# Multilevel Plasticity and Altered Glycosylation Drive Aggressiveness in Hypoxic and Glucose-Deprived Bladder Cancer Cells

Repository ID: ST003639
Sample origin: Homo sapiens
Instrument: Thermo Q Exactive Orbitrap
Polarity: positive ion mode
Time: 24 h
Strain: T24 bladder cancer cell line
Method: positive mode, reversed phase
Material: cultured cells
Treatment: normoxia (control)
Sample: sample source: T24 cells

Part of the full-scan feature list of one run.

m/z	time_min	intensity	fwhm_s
182.029	0.04	5.6e4	11
141.964	0.08	1.3e5	19
136.064	0.10	1.6e5	8
90.009	0.10	1.0e5	6
130.971	0.10	6.3e4	26
120.019	0.10	5.5e4	12
132.977	0.10	4.9e4	7
130.970	0.13	2.1e5	8
172.112	0.13	7.7e4	35
174.953	0.13	6.1e4	27
120.028	0.13	5.0e4	22
179.118	0.13	4.8e4	9
113.932	0.17	1.2e5	20
139.019	0.17	6.2e4	36
160.972	0.19	7.2e4	6
130.159	0.19	5.7e4	26
90.009	0.21	1.5e5	6
109.022	0.21	6.8e4	13
205.159	0.21	4.7e4	14
251.914	0.23	6.1e4	13
132.081	0.23	6.0e4	26
101.950	0.23	5.4e4	12
101.080	0.23	5.2e4	16
143.070	0.23	5.1e4	8
136.038	0.28	1.1e5	21
139.021	0.30	8.3e4	30
184.986	0.30	5.9e4	33
183.985	0.30	5.8e4	21
109.022	0.30	5.8e4	5
151.096	0.30	5.7e4	25
111.039	0.30	5.2e4	10
164.107	0.30	5.1e4	10
139.094	0.30	5.0e4	27
141.964	0.32	1.3e5	18
160.972	0.32	7.0e4	13
302.144	0.32	5.5e4	8
290.912	0.32	5.1e4	20
156.138	0.32	4.9e4	10
90.009	0.34	1.3e5	8
186.008	0.34	5.9e4	17
149.117	0.34	5.5e4	14
151.950	0.34	5.1e4	10
141.954	0.36	7.3e4	26
135.979	0.39	1.8e5	40
113.960	0.39	1.1e5	5
162.055	0.41	5.8e4	26
130.961	0.43	6.0e4	10
136.084	0.43	5.1e4	29
99.014	0.45	2.6e5	30
90.009	0.45	1.1e5	9
113.951	0.45	8.4e4	21
379.083	0.45	5.4e4	10
195.993	0.45	5.0e4	12
119.040	0.45	4.9e4	10
130.972	0.47	6.5e4	21
139.982	0.47	5.5e4	25
168.124	0.49	6.1e4	18
143.143	0.49	6.0e4	10
149.029	0.49	5.6e4	17
124.076	0.49	5.3e4	27
120.028	0.49	5.3e4	7
117.935	0.49	4.6e4	12
113.961	0.54	1.1e5	12
136.064	0.56	1.8e5	33
136.017	0.56	1.6e5	12
111.039	0.56	6.9e4	8
155.143	0.56	5.2e4	8
235.205	0.56	4.7e4	9
109.023	0.58	6.4e4	7
101.950	0.58	5.3e4	9
246.862	0.58	5.2e4	18
229.039	0.58	5.1e4	8
172.993	0.58	4.8e4	12
113.932	0.60	1.3e5	8
113.960	0.60	1.1e5	14
97.102	0.60	6.6e4	13
182.029	0.60	5.4e4	17
96.961	0.60	5.0e4	6
101.079	0.60	4.3e4	12
136.016	0.62	1.7e5	18
88.113	0.62	8.6e4	40
130.961	0.62	6.0e4	9
247.206	0.62	5.9e4	31
95.044	0.65	1.9e5	5
165.051	0.65	1.8e5	5
239.966	0.65	1.8e5	7
132.081	0.65	5.4e4	8
112.095	0.65	5.0e4	12
72.081	0.67	3.3e5	7
83.039	0.67	3.3e5	4
121.958	0.67	3.3e5	7
167.963	0.67	3.2e5	7
142.035	0.67	3.0e5	7
241.999	0.67	3.0e5	5
124.024	0.67	2.9e5	7
107.960	0.67	2.5e5	5
194.975	0.67	2.4e5	7
83.015	0.67	2.1e5	7
201.061	0.67	2.0e5	9
169.960	0.67	1.9e5	7
118.035	0.67	1.9e5	5
105.004	0.67	1.8e5	5
223.989	0.67	1.8e5	7
123.955	0.67	1.7e5	7
86.993	0.67	1.5e5	5
141.051	0.67	1.5e5	7
74.531	0.67	1.5e5	5
113.040	0.67	1.4e5	5
171.959	0.67	1.4e5	7
74.033	0.67	1.3e5	5
216.951	0.67	1.3e5	7
125.954	0.67	1.3e5	7
91.045	0.67	1.2e5	5
94.546	0.67	1.1e5	7
284.890	0.67	1.0e5	5
158.165	0.69	3.5e5	7
189.135	0.69	2.8e5	9
102.510	0.69	6.6e4	5
110.072	0.71	3.0e5	8
170.092	0.71	1.3e5	17
199.130	0.73	3.5e5	7
272.944	0.73	3.5e5	7
171.099	0.73	2.8e5	8
111.053	0.73	2.4e5	5
183.063	0.73	1.9e5	5
237.146	0.73	1.8e5	5
209.115	0.73	1.7e5	5
168.966	0.73	1.6e5	5
178.059	0.73	1.5e5	7
143.068	0.73	1.5e5	8
271.188	0.73	1.4e5	23
215.125	0.73	1.3e5	8
173.078	0.73	1.3e5	7
197.078	0.73	1.2e5	5
140.971	0.73	1.2e5	5
273.167	0.73	1.1e5	8
245.078	0.73	9.1e4	5
193.131	0.73	8.1e4	5
413.266	0.73	7.2e4	5
225.110	0.73	7.0e4	5
350.987	0.73	4.5e4	5
191.104	0.76	3.4e5	7
139.073	0.76	3.2e5	8
189.160	0.76	2.3e5	5
125.021	0.76	2.3e5	7
233.021	0.76	2.2e5	5
257.042	0.76	2.1e5	7
164.106	0.76	1.6e5	13
150.089	0.76	1.4e5	7
200.041	0.76	1.4e5	5
195.099	0.76	1.0e5	5
309.203	0.76	1.0e5	5
207.099	0.76	9.7e4	5
467.102	0.76	9.5e4	5
181.083	0.76	8.2e4	5
193.120	0.76	7.3e4	5
207.051	0.76	7.3e4	5
169.047	0.76	5.3e4	9
144.048	0.78	1.0e5	9
238.862	0.80	3.3e5	5
122.071	0.80	3.1e5	5
104.102	0.80	3.1e5	8
311.983	0.82	3.0e5	5
178.009	0.82	2.9e5	5
258.110	0.82	2.1e5	6
106.050	0.82	1.8e5	8
152.032	0.82	1.8e5	8
326.014	0.82	1.6e5	6
124.938	0.82	1.1e5	11
174.896	0.82	9.3e4	8
88.040	0.82	8.1e4	9
278.881	0.84	2.0e5	9
201.927	0.84	1.5e5	11
290.001	0.84	1.3e5	6
205.195	0.84	1.2e5	325
381.079	0.84	1.1e5	5
332.095	0.84	1.1e5	5
82.066	0.84	1.0e5	19
114.055	0.84	9.2e4	6
382.865	0.84	9.2e4	8
97.029	0.84	7.6e4	8
325.043	0.86	2.8e5	5
107.049	0.86	1.1e5	5
140.011	0.86	9.1e4	6
129.055	0.86	5.9e4	8
148.043	0.89	3.5e5	6
138.043	0.89	3.3e5	8
206.048	0.89	2.7e5	4
269.088	0.89	2.5e5	4
284.099	0.89	2.3e5	4
450.032	0.89	2.2e5	4
177.000	0.89	2.2e5	4
179.048	0.89	2.0e5	4
104.053	0.89	1.9e5	4
170.117	0.89	1.8e5	6
349.054	0.89	1.6e5	5
119.049	0.89	1.6e5	6
128.071	0.89	1.5e5	6
177.164	0.89	1.3e5	421
156.042	0.89	1.1e5	8
